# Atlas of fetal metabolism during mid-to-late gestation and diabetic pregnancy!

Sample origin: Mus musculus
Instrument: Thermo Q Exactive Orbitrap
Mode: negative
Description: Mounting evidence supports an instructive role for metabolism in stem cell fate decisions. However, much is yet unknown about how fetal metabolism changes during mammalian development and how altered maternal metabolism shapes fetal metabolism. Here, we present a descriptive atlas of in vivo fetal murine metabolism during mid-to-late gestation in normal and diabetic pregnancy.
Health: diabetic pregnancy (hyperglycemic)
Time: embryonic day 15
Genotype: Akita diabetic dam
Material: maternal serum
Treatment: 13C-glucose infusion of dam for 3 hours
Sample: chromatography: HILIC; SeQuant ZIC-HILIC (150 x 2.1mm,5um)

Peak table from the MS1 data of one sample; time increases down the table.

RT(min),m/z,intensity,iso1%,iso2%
2.22,206.021,1.9e5,-,-
2.22,242.006,1.6e5,-,-
2.22,173.013,1.3e5,-,-
2.22,172.930,1.2e5,-,-
2.22,207.122,9.0e4,-,-
2.22,171.055,4.7e4,-,-
2.27,243.022,2.6e5,-,-
2.27,204.122,1.4e5,-,-
2.27,182.971,9.3e4,-,-
2.27,200.037,7.2e4,-,-
2.27,173.052,6.1e4,-,-
2.27,187.060,5.6e4,-,-
2.27,135.049,4.4e4,-,-
2.27,226.107,4.0e4,-,-
2.32,206.138,1.6e5,-,-
2.32,139.005,7.0e4,-,-
2.38,173.985,3.2e5,-,-
2.38,188.034,1.9e5,-,-
2.38,192.989,4.2e4,-,-
2.42,182.954,8.9e4,-,-
2.42,98.023,8.3e4,-,-
2.42,89.059,7.1e4,-,-
2.42,417.117,6.9e4,-,-
2.42,247.027,6.3e4,-,-
2.42,415.080,5.4e4,-,-
2.48,121.028,5.5e5,8,-
2.48,99.043,4.8e5,-,-
2.48,133.085,3.1e5,-,-
2.48,337.037,7.9e4,-,-
2.48,727.370,7.3e4,-,-
2.48,127.050,4.0e4,-,-
2.48,337.200,3.8e4,-,-
2.48,420.139,3.7e4,-,-
2.48,278.999,3.6e4,-,-
2.48,161.080,3.6e4,-,-
2.48,267.232,2.7e4,-,-
2.53,241.082,2.5e5,14,-
2.53,280.207,5.2e4,-,-
2.53,295.081,5.0e4,-,-
2.53,277.058,5.0e4,-,-
2.53,217.070,3.5e4,-,-
2.58,121.039,5.1e5,7,-
2.58,217.016,2.3e5,-,-
2.58,98.954,1.5e5,-,-
2.58,146.026,1.5e5,-,-
2.58,138.018,1.2e5,-,-
2.58,182.990,1.1e5,-,-
2.58,165.021,1.0e5,-,-
2.58,263.058,8.8e4,-,-
2.58,182.971,8.4e4,-,-
2.58,131.033,7.8e4,-,-
2.58,304.077,6.1e4,-,-
2.58,184.966,6.1e4,-,-
2.58,184.987,4.0e4,-,-
2.58,208.094,3.8e4,-,-
2.58,233.102,2.9e4,-,-
2.63,188.070,5.2e5,12,-
2.63,75.007,3.1e5,-,-
2.63,144.065,1.9e5,-,-
2.63,99.007,1.0e5,-,-
2.63,186.075,9.8e4,-,-
2.63,174.021,4.8e4,-,-
2.63,192.980,4.6e4,-,-
2.63,173.044,3.7e4,-,-
2.63,100.047,3.2e4,-,-
2.63,257.077,2.8e4,-,-
2.63,485.071,2.4e4,-,-
2.68,176.037,4.0e5,-,-
2.68,229.118,7.2e4,-,-
2.68,637.338,4.1e4,-,-
2.68,235.117,3.8e4,-,-
2.68,220.064,3.3e4,-,-
2.68,255.124,3.2e4,-,-
2.68,111.043,2.0e4,-,-
2.74,242.981,5.9e5,6,-
2.74,248.078,6.6e4,-,-
2.74,416.946,3.6e4,-,-
2.74,144.011,3.5e4,-,-
2.74,174.112,2.9e4,-,-
2.74,165.030,2.4e4,-,-
2.79,231.076,2.8e5,17,-
2.79,142.049,2.3e5,-,-
2.79,134.045,1.1e5,-,-
2.79,88.047,1.0e5,-,-
2.79,182.929,5.1e4,-,-
2.79,199.017,4.1e4,-,-
2.79,87.052,3.9e4,-,-
2.79,166.956,3.2e4,-,-
2.79,100.021,2.9e4,-,-
2.79,328.121,2.6e4,-,-
2.79,290.028,2.5e4,-,-
2.79,189.094,2.4e4,-,-
2.84,361.044,1.9e5,-,-
2.84,211.036,9.2e4,-,-
2.84,367.080,8.3e4,-,-
2.84,96.958,6.3e4,-,-
2.84,191.081,4.4e4,-,-
2.84,137.034,4.3e4,-,-
2.84,224.031,4.1e4,-,-
2.84,182.945,3.9e4,-,-
2.84,167.046,3.1e4,-,-
2.84,168.029,2.6e4,-,-
2.84,194.011,2.0e4,-,-
2.84,272.017,1.9e4,-,-
2.89,188.001,2.6e5,-,-
2.89,177.021,1.3e5,-,-
2.89,113.034,1.3e5,-,-
2.89,138.054,7.6e4,-,-
2.89,122.966,7.5e4,-,-
2.89,220.975,7.4e4,-,-
2.89,283.081,5.8e4,-,-
2.89,151.005,3.4e4,-,-
2.89,275.048,2.7e4,-,-
2.95,199.060,1.5e5,-,-
2.95,155.070,1.5e5,-,-
2.95,154.062,9.1e4,-,-
2.95,229.143,4.4e4,-,-
2.95,188.938,3.7e4,-,-
2.95,220.935,3.6e4,-,-
2.95,284.087,3.1e4,-,-
2.95,672.400,2.5e4,-,-
2.95,222.043,2.4e4,-,-
2.95,87.065,2.2e4,-,-
3.00,188.091,2.2e5,-,-
3.00,119.070,2.1e5,-,-
3.00,186.054,8.3e4,-,-
3.00,190.049,6.5e4,-,-
3.00,353.064,6.3e4,-,-
3.00,255.087,4.3e4,-,-
3.00,152.045,3.8e4,-,-
3.00,210.043,3.8e4,-,-
3.00,659.245,2.6e4,-,-
3.00,193.060,2.6e4,-,-
3.00,182.976,2.4e4,-,-
3.00,87.053,2.1e4,-,-
3.05,227.066,1.4e5,-,-
3.05,713.354,6.4e4,51,-
3.05,169.016,4.6e4,-,-
3.05,290.062,3.1e4,-,-
3.05,488.289,2.7e4,-,-
3.05,353.195,2.5e4,-,-
3.05,138.940,2.0e4,-,-
3.05,220.146,1.9e4,-,-
3.05,277.118,1.8e4,-,-
3.10,133.990,1.4e5,-,-
3.10,151.015,7.6e4,-,-
3.10,445.076,7.1e4,-,-
3.10,312.171,2.9e4,-,-
3.10,275.037,2.8e4,-,-
3.10,232.118,2.2e4,-,-
3.10,140.976,2.1e4,-,-
3.10,261.087,2.1e4,-,-
3.10,158.044,1.9e4,-,-
3.10,281.088,1.6e4,-,-
3.15,233.011,1.4e5,-,-
3.15,103.066,9.3e4,-,-
3.15,197.962,7.4e4,-,-
3.15,203.996,5.9e4,-,-
3.15,252.086,5.2e4,-,-
3.15,204.095,5.1e4,-,-
3.15,153.030,4.8e4,-,-
3.15,278.219,3.7e4,-,-
3.15,265.147,3.6e4,-,-
3.15,255.340,3.0e4,-,-
3.15,243.134,2.5e4,-,-
3.15,269.211,2.2e4,-,-
3.15,137.985,1.7e4,-,-
3.20,261.043,4.7e5,10,6
3.20,227.996,3.0e5,10,-
3.20,226.047,1.5e5,-,-
3.20,203.000,8.9e4,-,-
3.20,415.152,8.5e4,-,-
3.20,182.971,8.0e4,-,-
3.20,432.139,5.2e4,-,-
3.20,158.059,4.4e4,-,-
3.20,266.040,3.7e4,-,-
3.20,185.153,2.7e4,-,-
3.20,241.180,2.3e4,-,-
3.20,136.039,2.1e4,-,-
3.26,222.076,4.0e5,13,-
3.26,259.013,1.9e5,-,-
3.26,215.102,1.0e5,-,-
3.26,103.027,9.8e4,-,-
3.26,103.051,8.5e4,-,-
3.26,390.967,7.7e4,-,-
3.26,378.030,6.9e4,-,-
3.26,186.039,6.8e4,-,-
3.26,204.033,4.9e4,-,-
3.26,204.098,3.9e4,-,-
3.26,203.988,3.7e4,-,-
3.26,204.073,2.7e4,-,-
3.26,401.158,2.5e4,-,-
3.26,164.984,2.4e4,-,-
3.26,436.112,2.4e4,-,-
3.26,242.021,2.2e4,-,-
3.26,480.307,2.1e4,-,-
3.26,163.070,2.0e4,-,-
3.26,114.956,2.0e4,-,-
3.31,136.990,5.4e4,-,-
3.31,103.035,4.6e4,-,-
3.31,182.044,4.3e4,-,-
3.31,167.044,4.1e4,-,-
3.31,252.072,2.9e4,-,-
3.31,558.328,2.7e4,-,-
3.31,114.018,2.3e4,-,-
3.31,198.185,2.2e4,-,-
3.31,208.027,1.9e4,-,-
3.36,218.102,5.0e5,11,-
3.36,103.049,9.1e4,-,-
3.36,233.075,4.9e4,-,-
3.36,298.912,4.8e4,-,-
3.36,103.012,4.7e4,-,-
3.36,185.026,3.7e4,-,-
3.36,105.054,3.6e4,-,-
3.36,392.964,3.0e4,-,-
3.36,181.994,2.4e4,-,-
3.41,212.081,6.3e4,-,-
3.41,207.086,4.9e4,-,-
3.41,195.032,4.3e4,-,-
3.41,103.002,3.9e4,-,-
3.41,269.078,3.4e4,-,-
3.41,431.133,2.8e4,-,-
3.41,87.016,2.2e4,-,-
3.41,257.076,2.2e4,-,-
3.41,111.007,2.0e4,-,-
3.41,137.023,1.6e4,-,-
3.47,132.011,3.1e5,-,-
3.47,440.074,1.1e5,-,-
3.47,107.049,6.8e4,-,-
3.47,122.023,6.4e4,-,-
3.47,273.976,6.1e4,-,-
3.47,439.056,3.3e4,-,-
3.47,197.956,2.9e4,-,-
3.47,249.061,2.3e4,-,-
3.47,86.023,1.9e4,-,-
3.52,90.017,3.2e5,-,-
3.52,233.983,2.4e5,8,-
3.52,423.088,2.0e5,17,-
3.52,446.991,2.0e5,18,-
3.52,385.966,1.4e5,-,-
3.52,79.955,1.2e5,-,-
3.52,425.010,5.5e4,-,-
3.52,431.110,5.4e4,-,-
3.52,462.965,4.4e4,-,-
3.52,132.043,4.1e4,-,-
3.52,507.949,4.0e4,-,-
3.52,489.938,3.8e4,-,-
3.52,215.066,3.5e4,-,-
3.52,428.111,3.5e4,-,-
3.52,338.087,3.4e4,-,-
3.52,182.946,3.3e4,-,-
3.52,401.043,3.0e4,-,-
3.57,165.054,1.2e5,-,-
3.57,212.036,8.2e4,-,-
3.57,213.000,6.7e4,-,-
3.57,171.076,4.9e4,-,-
3.57,194.904,4.4e4,-,-
3.57,182.973,3.6e4,-,-
3.57,249.957,3.4e4,-,-
3.57,135.943,3.1e4,-,-
3.57,445.069,2.2e4,-,-
3.57,200.001,2.1e4,-,-
3.63,177.039,1.5e5,-,-
3.63,221.029,1.2e5,-,-
3.63,402.011,6.2e4,-,-
3.63,336.897,4.5e4,-,-
3.63,153.018,4.3e4,-,-
3.63,184.893,3.7e4,-,-
3.63,119.048,2.9e4,-,-
3.63,256.093,2.6e4,-,-
3.63,94.954,2.2e4,-,-
3.63,172.133,2.0e4,-,-
3.68,182.979,3.2e4,-,-
3.68,208.974,3.2e4,-,-
3.68,407.013,2.7e4,-,-
3.68,394.090,2.5e4,-,-
3.73,117.018,2.2e5,-,-
3.73,166.038,6.1e4,-,-
3.73,180.032,5.7e4,-,-
3.73,103.034,5.6e4,-,-
3.73,161.007,5.1e4,-,-
3.73,167.015,3.8e4,-,-
3.73,166.008,3.4e4,-,-
3.73,401.007,3.4e4,-,-
3.73,206.081,2.7e4,-,-
3.73,248.113,2.7e4,-,-
3.73,172.039,2.3e4,-,-
3.73,138.986,2.2e4,-,-
3.73,388.054,2.2e4,-,-
3.73,182.981,2.1e4,-,-
3.73,379.026,2.0e4,-,-
3.73,215.127,2.0e4,-,-
3.73,133.059,1.6e4,-,-
3.79,174.054,3.5e5,16,-
3.79,110.974,1.9e5,-,-
3.79,164.001,1.8e5,-,-
3.79,356.027,1.7e5,-,-
3.79,189.002,1.4e5,-,-
3.79,371.032,1.2e5,21,-
3.79,198.953,1.0e5,-,-
3.79,276.930,6.1e4,-,-
3.79,202.071,5.9e4,-,-
3.79,88.039,4.8e4,-,-
3.79,169.060,2.3e4,-,-
3.79,432.115,2.1e4,-,-
3.79,227.991,2.1e4,-,-
3.79,233.101,1.9e4,-,-
3.84,339.981,2.3e5,11,11
3.84,187.998,1.1e5,-,-
3.84,258.920,8.6e4,-,-
3.84,166.024,5.8e4,-,-
3.84,353.032,4.9e4,-,-
3.84,417.958,4.4e4,-,-
3.84,385.127,4.4e4,-,-
3.84,354.991,2.6e4,-,-
3.84,203.091,1.9e4,-,-
3.84,215.046,1.8e4,-,-
3.84,361.142,1.8e4,-,-
3.90,185.012,1.9e5,17,-
3.90,72.991,1.2e5,-,-
3.90,147.064,1.1e5,-,-
3.90,377.104,7.0e4,-,-
3.90,164.056,6.9e4,-,-
3.90,190.016,5.4e4,-,-
3.90,222.990,5.2e4,-,-
3.90,144.028,1.9e4,-,-
3.95,181.025,2.6e5,-,-
3.95,326.123,1.7e5,27,10
3.95,100.002,1.4e5,-,-
3.95,203.031,7.6e4,-,-
3.95,120.011,6.6e4,-,-
3.95,165.959,5.9e4,-,-
3.95,183.026,5.5e4,-,-
3.95,166.009,5.3e4,-,-
4.01,103.042,1.1e5,-,-
4.01,199.037,1.0e5,-,-
4.01,298.104,6.3e4,-,-
4.01,298.159,6.3e4,-,-
4.01,116.958,5.5e4,-,-
4.01,235.071,5.0e4,-,-
4.01,456.069,5.0e4,-,-
4.01,216.086,3.9e4,-,-
4.01,184.932,3.8e4,-,-
4.01,357.006,2.6e4,-,-
4.06,183.041,5.6e5,7,-
4.06,89.000,2.5e5,-,-
4.06,103.027,2.4e5,-,-
4.06,103.049,1.7e5,-,-
4.06,91.038,1.3e5,-,-
4.06,103.041,1.3e5,-,-
4.06,190.070,1.0e5,-,-
4.06,133.049,1.0e5,-,-
4.06,163.038,8.1e4,-,-
4.06,296.098,7.5e4,-,-
4.06,218.995,6.5e4,-,-
4.06,355.014,6.2e4,-,-
4.06,202.986,6.2e4,-,-
4.06,103.043,5.9e4,-,-
4.06,332.143,4.7e4,-,-
4.06,94.969,2.4e4,-,-
4.06,220.145,2.3e4,-,-
4.11,201.056,5.6e5,13,9
4.11,243.061,2.8e5,-,-
4.11,292.139,2.4e5,25,14
4.11,147.043,1.8e5,-,-
4.11,425.118,1.6e5,22,57
4.11,338.035,1.4e5,-,-
4.11,200.060,1.2e5,-,-
4.11,279.067,1.0e5,-,-
4.11,84.950,8.7e4,-,-
4.11,164.013,6.0e4,-,-
4.11,351.131,5.9e4,-,-
4.11,392.136,5.6e4,-,-
4.11,177.075,5.5e4,-,-
4.11,248.053,5.0e4,-,-
4.11,353.113,4.7e4,-,-
4.11,312.071,4.1e4,-,-
4.11,102.018,4.0e4,-,-
4.11,165.067,3.7e4,-,-
4.11,417.062,3.6e4,-,-
4.11,181.113,3.4e4,-,-
4.11,198.023,3.2e4,-,-
4.11,74.023,3.1e4,-,-
4.11,239.091,3.0e4,-,-
4.11,164.041,3.0e4,-,-
4.11,355.044,3.0e4,-,-
4.11,203.070,2.6e4,-,-
4.11,85.003,2.5e4,-,-
4.16,89.010,5.2e5,-,-
4.16,408.139,3.4e5,17,-
4.16,327.022,3.0e5,-,-
4.16,82.952,2.5e5,-,-
4.16,92.044,2.3e5,-,-
4.16,412.101,1.2e5,-,-
4.16,329.019,1.0e5,-,-
4.16,92.040,7.9e4,-,-
4.16,164.094,6.0e4,-,-
4.16,317.016,5.7e4,-,-
4.16,179.010,5.1e4,-,-
4.16,440.096,4.8e4,-,-
